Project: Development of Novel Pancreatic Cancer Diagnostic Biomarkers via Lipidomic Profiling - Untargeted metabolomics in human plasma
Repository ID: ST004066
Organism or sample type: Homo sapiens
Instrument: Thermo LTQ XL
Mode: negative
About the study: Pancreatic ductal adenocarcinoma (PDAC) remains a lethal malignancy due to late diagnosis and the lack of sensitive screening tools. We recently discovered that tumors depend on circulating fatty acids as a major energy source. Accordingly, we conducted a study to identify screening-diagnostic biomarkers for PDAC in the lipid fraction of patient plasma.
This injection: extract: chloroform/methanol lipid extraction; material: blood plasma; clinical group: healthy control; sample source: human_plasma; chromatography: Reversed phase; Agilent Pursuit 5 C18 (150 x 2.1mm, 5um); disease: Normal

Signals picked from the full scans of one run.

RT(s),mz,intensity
592,173.1,1.0e5
592,243.2,5.5e4
595,243.2,4.7e4
601,113.0,3.8e5
601,201.1,6.2e4
601,243.2,5.4e4
601,257.2,5.4e4
601,215.2,4.7e4
601,175.0,3.6e4
601,293.2,2.9e4
602,229.2,6.6e4
602,103.0,5.5e4
603,139.0,3.0e4
606,181.0,6.5e4
606,201.1,5.9e4
606,249.0,5.0e4
608,327.3,3.0e4
609,215.2,4.7e4
610,243.2,5.2e4
615,91.0,2.6e4
620,831.7,4.9e4
620,857.7,4.5e4
631,293.2,2.3e4
635,327.3,2.4e4
635,341.3,2.3e4
647,666.6,5.1e4
647,692.6,3.3e4
649,656.6,4.7e4
651,682.6,3.8e4
659,201.1,4.8e4
664,238.9,2.3e4
668,243.2,4.9e4
668,682.6,4.6e4
670,159.0,3.4e4
671,139.0,2.5e4
674,243.2,4.5e4
676,201.1,4.9e4
676,187.1,3.9e4
676,327.3,2.7e4
683,201.1,5.4e4
694,285.2,4.5e4
694,293.2,2.9e4
695,243.2,5.0e4
695,201.1,5.7e4
701,105.0,2.5e4
707,670.6,8.5e4
709,671.6,3.8e4
709,293.2,2.6e4
719,327.3,2.6e4
720,130.0,6.3e4
720,139.0,3.4e4
725,249.0,6.9e4
725,238.9,3.6e4
726,170.9,2.8e4
726,105.0,2.7e4
738,243.2,4.9e4
739,215.2,4.2e4
741,243.2,4.9e4
746,243.2,4.8e4
748,187.1,6.2e4
748,201.1,5.7e4
756,201.1,5.6e4
756,257.2,5.1e4
756,145.1,3.0e4
756,327.3,3.0e4
756,243.2,5.1e4
756,215.2,4.7e4
756,271.2,4.3e4
756,299.3,3.8e4
756,313.3,3.5e4
756,159.1,3.3e4
756,293.2,3.0e4
773,684.6,1.5e5
774,694.6,8.1e4
775,711.6,3.9e4
781,227.0,2.2e4
785,187.1,4.4e4
785,316.9,2.7e4
785,170.9,2.6e4
788,187.1,4.7e4
788,243.2,4.0e4
801,187.1,5.4e4
801,243.2,4.2e4
801,145.1,3.0e4
801,316.9,2.9e4
801,227.0,2.8e4
801,313.3,2.8e4
814,243.2,3.5e4
815,187.1,3.9e4
821,187.1,4.9e4
832,316.9,2.8e4
842,187.1,4.9e4
842,243.2,3.8e4
845,243.1,3.6e4
852,243.2,4.2e4
863,313.3,2.5e4
865,243.2,4.1e4
884,243.2,3.5e4
884,316.9,2.5e4
898,243.2,3.5e4
898,138.0,2.9e4
911,243.1,3.2e4
924,227.0,3.1e4
930,243.2,3.6e4
936,243.2,3.8e4
947,243.2,3.9e4
956,243.2,4.0e4
961,130.9,2.3e4
982,243.2,4.1e4
982,313.3,2.4e4
991,145.1,2.8e4
991,138.0,2.7e4
992,187.1,5.5e4
992,299.3,3.1e4
992,316.9,3.0e4
1022,119.9,7.6e4
1022,121.9,2.8e4
1023,139.0,4.7e4
1023,62.0,3.3e4
1028,94.9,3.3e4
1028,147.0,1.7e5
1028,229.2,2.8e4
1043,238.9,1.6e5
1043,316.9,1.3e5
1044,249.0,2.9e5
1044,306.9,8.8e4
1044,362.9,6.8e4
1044,310.9,9.6e4
1044,170.9,9.2e4
1045,295.0,1.1e5
1047,227.0,2.4e5
1048,216.9,1.4e5
1048,273.0,9.0e4
1048,159.0,4.9e5
1048,148.9,1.7e5
1048,288.9,1.5e5
1048,304.9,8.1e4
1048,278.9,7.9e4
1048,150.9,7.1e4
1048,160.9,7.0e4
1049,162.8,6.9e4
1050,166.9,8.7e4
1050,191.9,6.8e4
1054,91.0,5.6e5
1054,147.0,1.7e5
1054,119.9,1.6e5
1054,170.9,1.5e5
1054,154.9,7.0e4
1062,148.9,4.7e4
1064,94.9,8.6e4
1068,191.9,5.1e4
1074,154.9,4.8e4
1083,91.0,1.5e6
1083,92.9,9.8e4
1090,310.9,6.2e4
1096,91.0,6.3e5
1109,91.0,5.1e5
1114,91.0,5.6e5
1116,166.9,5.0e4
1131,91.0,2.2e6
1131,89.0,9.7e4
1151,91.0,1.1e6
1166,155.0,4.7e4
1170,91.0,1.7e6
1170,119.9,8.6e4
1184,91.0,1.4e6
